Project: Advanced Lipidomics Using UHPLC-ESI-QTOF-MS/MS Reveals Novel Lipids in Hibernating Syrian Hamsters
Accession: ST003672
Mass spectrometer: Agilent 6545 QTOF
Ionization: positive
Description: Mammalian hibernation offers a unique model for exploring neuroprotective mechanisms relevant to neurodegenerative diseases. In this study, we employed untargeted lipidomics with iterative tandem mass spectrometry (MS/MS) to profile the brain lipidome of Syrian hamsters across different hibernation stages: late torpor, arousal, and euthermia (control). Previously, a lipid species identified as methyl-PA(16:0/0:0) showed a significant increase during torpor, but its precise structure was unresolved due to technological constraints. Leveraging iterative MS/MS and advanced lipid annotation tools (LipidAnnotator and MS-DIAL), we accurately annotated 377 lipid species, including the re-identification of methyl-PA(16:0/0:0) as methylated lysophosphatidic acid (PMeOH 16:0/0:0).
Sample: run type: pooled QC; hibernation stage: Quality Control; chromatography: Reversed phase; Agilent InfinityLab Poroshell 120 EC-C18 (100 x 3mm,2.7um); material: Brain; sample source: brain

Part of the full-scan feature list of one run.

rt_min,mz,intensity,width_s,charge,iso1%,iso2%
8.76,444.308,2.2e3,32,-,-,-
8.76,860.496,1.8e3,11,1,47,-
8.76,876.657,1.1e3,10,1,60,-
8.76,175.119,1.1e3,123,-,-,-
8.76,411.317,1.0e3,34,-,-,-
8.76,806.633,9.5e2,4,-,-,-
8.76,116.144,8.7e2,102,-,-,-
8.76,450.341,8.6e2,75,-,-,-
8.76,780.631,8.2e2,6,-,-,-
8.78,818.604,4.8e3,10,1,56,20
8.78,837.615,2.3e3,9,-,-,-
8.78,1006.454,2.0e3,13,1,56,-
8.78,458.324,1.4e3,33,-,-,-
8.78,1548.075,1.3e3,9,1,91,-
8.78,781.583,1.3e3,9,-,-,-
8.78,864.574,1.2e3,13,-,-,-
8.78,926.504,1.1e3,13,1,52,-
8.78,916.496,9.4e2,13,1,51,-
8.78,214.253,9.3e2,68,-,-,-
8.78,456.286,8.3e2,100,-,-,-
8.78,700.566,8.0e2,18,-,-,-
8.78,445.306,7.6e2,32,-,-,-
8.80,782.556,8.9e3,8,1,48,-
8.80,868.653,7.1e3,10,1,49,17
8.80,848.583,3.1e3,11,1,51,-
8.80,396.308,2.0e3,26,-,-,-
8.80,582.545,1.6e3,10,-,-,-
8.80,804.553,1.2e3,12,-,-,-
8.80,401.348,1.1e3,29,-,-,-
8.80,824.535,8.5e2,23,-,-,-
8.80,114.110,8.4e2,68,-,-,-
8.80,801.547,8.3e2,9,-,-,-
8.80,327.381,8.0e2,103,-,-,-
8.80,608.384,7.7e2,27,-,-,-
8.80,801.595,7.5e2,8,-,-,-
8.81,813.618,6.4e3,9,1,51,20
8.81,741.598,2.6e3,32,1,52,-
8.81,564.535,1.6e3,10,1,44,-
8.81,812.501,1.3e3,14,-,-,-
8.81,936.679,7.6e2,6,-,-,-
8.81,157.140,7.5e2,28,-,-,-
8.83,742.539,7.9e3,12,1,53,-
8.83,824.592,4.2e3,9,1,56,18
8.83,805.585,1.1e3,7,-,-,-
8.83,435.266,1.0e3,99,-,-,-
8.83,601.475,9.3e2,86,-,-,-
8.85,788.524,5.6e3,8,1,47,-
8.85,806.647,1.2e3,7,-,-,-
8.85,573.461,9.8e2,113,-,-,-
8.85,786.502,8.9e2,13,-,-,-
8.85,860.616,8.7e2,18,1,72,-
8.85,463.316,8.0e2,78,-,-,-
8.86,850.642,3.5e3,17,-,-,-
8.86,810.501,2.8e3,10,1,47,-
8.86,784.665,2.1e3,11,1,47,-
8.86,445.379,8.4e2,15,-,-,-
8.86,826.676,7.8e2,9,-,-,-
8.88,772.525,7.3e3,10,-,-,-
8.88,794.507,2.9e3,10,1,47,-
8.88,585.446,1.6e3,20,1,56,-
8.88,371.162,8.9e2,16,-,-,-
8.90,563.467,1.1e3,20,-,-,-
8.90,112.095,1.1e3,103,-,-,-
8.90,428.376,9.2e2,16,-,-,-
8.90,400.344,7.5e2,26,-,-,-
8.90,603.511,7.5e2,10,-,-,-
8.91,285.229,3.3e3,102,-,-,-
8.91,239.149,2.9e3,106,-,-,-
8.91,124.112,1.7e3,106,-,-,-
8.91,391.350,1.1e3,97,-,-,-
8.91,638.608,1.1e3,18,-,-,-
8.91,388.317,1.0e3,74,-,-,-
8.91,558.424,1.0e3,27,-,-,-
8.91,102.092,8.6e2,71,-,-,-
8.91,419.275,8.3e2,59,-,-,-
8.91,810.701,8.0e2,20,-,-,-
8.93,103.131,1.9e3,84,-,-,-
8.93,822.600,1.8e3,15,1,59,-
8.93,395.356,7.4e2,105,-,-,-
8.95,956.439,2.0e3,8,1,43,-
8.95,876.494,1.2e3,7,1,38,-
8.96,621.520,4.8e3,17,1,43,12
8.96,850.494,3.3e3,8,1,61,25
8.96,730.537,3.1e3,11,-,-,-
8.96,1098.013,1.1e3,6,1,92,-
8.96,762.483,9.7e2,8,1,64,-
8.96,1470.028,7.6e2,6,1,76,-
8.98,576.476,4.0e3,8,1,40,17
8.98,807.599,3.6e3,7,-,-,-
8.98,810.484,2.0e3,4,-,-,-
8.98,1448.046,1.9e3,7,1,102,45
8.98,808.484,1.0e3,9,-,-,-
8.98,866.480,9.0e2,6,-,-,-
9.00,742.574,3.2e3,12,1,56,-
9.00,744.492,1.4e3,11,1,44,-
9.00,853.470,9.3e2,7,-,-,-
9.00,910.632,8.9e2,9,-,-,-
9.01,830.638,6.0e3,8,1,56,18
9.01,722.509,4.2e3,12,1,37,-
9.01,828.662,3.2e3,8,1,49,-
